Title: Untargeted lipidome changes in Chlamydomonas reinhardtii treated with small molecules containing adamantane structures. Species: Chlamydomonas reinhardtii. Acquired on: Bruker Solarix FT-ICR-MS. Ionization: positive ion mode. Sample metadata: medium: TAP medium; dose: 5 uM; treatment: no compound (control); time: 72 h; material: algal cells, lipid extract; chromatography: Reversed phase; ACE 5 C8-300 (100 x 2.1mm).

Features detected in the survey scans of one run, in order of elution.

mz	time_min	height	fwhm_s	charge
758.537	24.23	5.1e6	3	-
1708.074	24.23	4.3e6	11	1
1923.931	24.23	3.1e6	19	-
1665.105	24.23	2.8e6	6	1
706.512	24.23	2.4e6	9	-
1495.002	24.23	2.3e6	7	1
1690.885	24.23	2.3e6	4	1
704.434	24.24	1.1e7	12	1
869.387	24.24	5.4e6	10	1
1734.100	24.24	3.0e6	21	-
622.599	24.24	2.7e6	3	-
458.744	24.24	2.0e6	13	-
869.453	24.25	9.8e6	11	1
910.459	24.25	6.7e6	9	1
1632.955	24.25	5.0e6	13	1
455.279	24.25	4.2e6	10	2
352.268	24.25	3.5e6	13	2
352.293	24.25	3.2e6	9	2
434.738	24.25	3.0e6	11	2
714.490	24.25	2.6e6	11	1
869.323	24.25	2.0e6	11	-
869.500	24.26	6.5e6	3	-
873.523	24.26	4.3e6	3	-
365.276	24.26	3.6e6	15	2
910.387	24.26	2.6e6	9	1
455.297	24.26	2.1e6	7	-
1812.060	24.27	4.8e6	11	1
1735.100	24.27	4.7e6	21	1
365.302	24.27	3.1e6	14	2
937.310	24.27	2.5e6	9	-
815.584	24.27	2.5e6	4	-
365.265	24.29	3.0e6	19	-
1944.804	24.29	2.9e6	19	-
789.613	24.29	2.8e6	7	-
365.252	24.30	5.9e6	16	2
1936.400	24.30	5.9e6	19	-
684.186	24.30	3.9e6	14	1
436.320	24.30	2.9e6	20	-
1633.064	24.30	2.3e6	13	1
788.589	24.31	4.2e6	12	-
1829.162	24.31	3.5e6	8	1
918.537	24.31	3.1e6	7	-
816.635	24.31	2.7e6	14	-
187.336	24.31	2.7e6	3	-
1002.633	24.31	1.9e6	8	1
312.246	24.32	1.1e7	4	-
252.190	24.32	2.6e6	3	-
936.800	24.33	4.9e6	9	1
312.564	24.33	2.5e6	7	-
756.626	24.34	5.9e6	6	-
1940.642	24.34	4.6e6	3	-
936.889	24.34	4.5e6	6	1
577.507	24.34	2.6e6	15	-
234.156	24.35	9.1e6	13	-
1004.589	24.35	4.4e6	13	1
622.601	24.35	3.9e6	9	-
187.336	24.35	3.5e6	4	-
941.417	24.35	2.6e6	13	-
1857.524	24.35	2.4e6	13	-
312.582	24.35	2.4e6	8	-
1004.495	24.35	2.0e6	11	1
468.858	24.36	6.2e6	7	-
941.495	24.36	5.9e6	11	-
469.307	24.36	5.5e6	13	-
187.327	24.36	4.0e6	11	-
312.553	24.36	3.4e6	12	-
1658.858	24.36	2.7e6	6	-
470.761	24.36	1.9e6	8	-
941.573	24.37	1.1e7	12	1
234.406	24.37	5.6e6	11	-
1855.724	24.37	5.3e6	8	-
1854.500	24.37	5.0e6	12	1
1005.681	24.37	4.6e6	14	-
741.473	24.37	3.8e6	9	-
234.411	24.37	3.7e6	11	-
187.331	24.37	3.6e6	6	-
156.109	24.37	3.5e6	9	-
956.622	24.37	3.4e6	19	1
234.176	24.37	3.4e6	7	-
936.222	24.37	3.3e6	3	-
936.980	24.37	2.4e6	5	-
956.539	24.37	2.1e6	13	1
815.612	24.39	9.5e6	9	-
252.185	24.39	6.5e6	7	-
936.915	24.39	4.3e6	4	-
1658.514	24.39	2.4e6	15	1
187.341	24.39	2.3e6	8	-
2216.791	24.39	2.3e6	8	1
187.334	24.39	2.1e6	8	-
189.137	24.40	9.0e6	5	-
290.522	24.40	3.1e6	11	3
234.170	24.41	4.4e6	5	-
1856.716	24.41	3.9e6	9	-
2217.299	24.41	2.7e6	7	1
942.499	24.41	2.6e6	12	-
2315.425	24.41	2.2e6	3	-
469.264	24.41	2.1e6	12	-
872.227	24.41	2.1e6	4	-
234.415	24.41	1.9e6	5	-
1004.683	24.42	7.1e6	10	-
312.527	24.42	5.4e6	11	-
814.479	24.42	5.2e6	13	1
407.279	24.42	4.1e6	9	2
936.184	24.42	3.8e6	4	1
468.848	24.42	3.6e6	8	-
407.297	24.42	2.4e6	13	2
312.223	24.43	6.9e6	7	3
841.504	24.43	4.3e6	11	1
420.795	24.43	3.2e6	12	2
189.138	24.44	9.6e6	5	-
468.765	24.44	8.4e6	11	-
379.261	24.44	7.8e6	19	-
312.233	24.44	6.9e6	5	-
730.391	24.44	5.7e6	19	1
936.848	24.44	5.6e6	6	-
312.545	24.44	5.2e6	14	3
290.849	24.44	4.3e6	7	-
942.586	24.44	3.7e6	7	-
951.491	24.44	2.1e6	11	-
252.180	24.45	1.0e7	10	3
936.788	24.45	8.5e6	5	-
814.414	24.45	5.4e6	17	1
252.539	24.45	3.7e6	5	-
151.315	24.45	2.9e6	16	-
1812.034	24.45	2.0e6	7	-
893.505	24.46	1.1e7	19	-
758.452	24.46	9.7e6	11	1
312.194	24.46	9.3e6	13	-
312.251	24.46	7.1e6	5	-
189.388	24.46	6.1e6	17	-
187.324	24.46	2.9e6	11	-
872.119	24.46	2.4e6	3	-
217.880	24.46	2.2e6	16	-
217.898	24.46	2.0e6	7	-
174.307	24.46	2.0e6	11	-
252.175	24.47	1.0e7	17	3
756.273	24.47	7.6e6	4	2
151.317	24.47	3.9e6	7	-
1741.749	24.47	3.9e6	4	-
748.510	24.47	3.5e6	15	-
814.498	24.47	3.4e6	4	-
312.182	24.47	3.3e6	5	-
756.925	24.47	2.1e6	9	-
420.814	24.47	2.0e6	16	2
815.610	24.49	1.2e7	11	1
756.240	24.49	6.9e6	5	-
841.434	24.49	5.3e6	14	1
756.104	24.49	2.9e6	5	-
1854.861	24.49	2.2e6	3	1
962.645	24.49	2.1e6	14	-
1685.067	24.49	1.9e6	9	1
950.572	24.50	9.5e6	13	1
290.527	24.50	7.0e6	5	-
468.240	24.50	3.7e6	4	-
870.910	24.50	1.9e6	7	-
1658.807	24.50	1.9e6	6	-
252.521	24.51	1.2e7	15	-
378.811	24.51	9.7e6	13	-
1790.102	24.51	8.2e6	11	1
252.531	24.51	8.0e6	9	-
151.320	24.51	6.3e6	7	-
1675.121	24.51	6.0e6	10	1
151.319	24.51	5.8e6	11	-
950.491	24.51	4.1e6	19	1
189.393	24.51	3.9e6	16	-
189.399	24.51	3.0e6	11	-
766.515	24.51	2.1e6	11	-
252.855	24.51	2.1e6	16	-
189.161	24.52	8.6e6	6	-
872.185	24.52	6.7e6	7	1
1418.954	24.52	4.2e6	15	1
151.327	24.53	4.6e6	5	-
252.550	24.53	4.1e6	6	-
436.211	24.53	3.4e6	19	-
1293.056	24.53	2.9e6	9	1
1923.895	24.53	2.8e6	8	-
814.656	24.53	2.5e6	4	-
755.524	24.53	2.4e6	6	-
1653.047	24.53	2.2e6	8	-
151.330	24.53	2.0e6	5	-
871.712	24.54	9.9e6	6	1
872.241	24.54	9.3e6	3	-
290.879	24.54	8.8e6	5	-
436.328	24.54	6.6e6	5	-
151.322	24.54	5.8e6	7	-
290.869	24.54	5.1e6	2	-
1410.032	24.54	4.5e6	15	-
893.445	24.54	4.5e6	19	-
778.527	24.55	5.2e6	9	-
370.255	24.55	2.9e6	12	2
1512.309	24.55	2.3e6	9	1
756.746	24.56	8.2e6	6	-
756.046	24.56	2.5e6	13	-
756.982	24.56	2.5e6	6	-
757.041	24.56	2.4e6	7	-
1479.963	24.57	1.0e7	11	1
704.449	24.57	8.3e6	9	-
1496.005	24.57	7.9e6	9	1
871.788	24.57	6.2e6	8	-
740.397	24.57	6.1e6	27	1
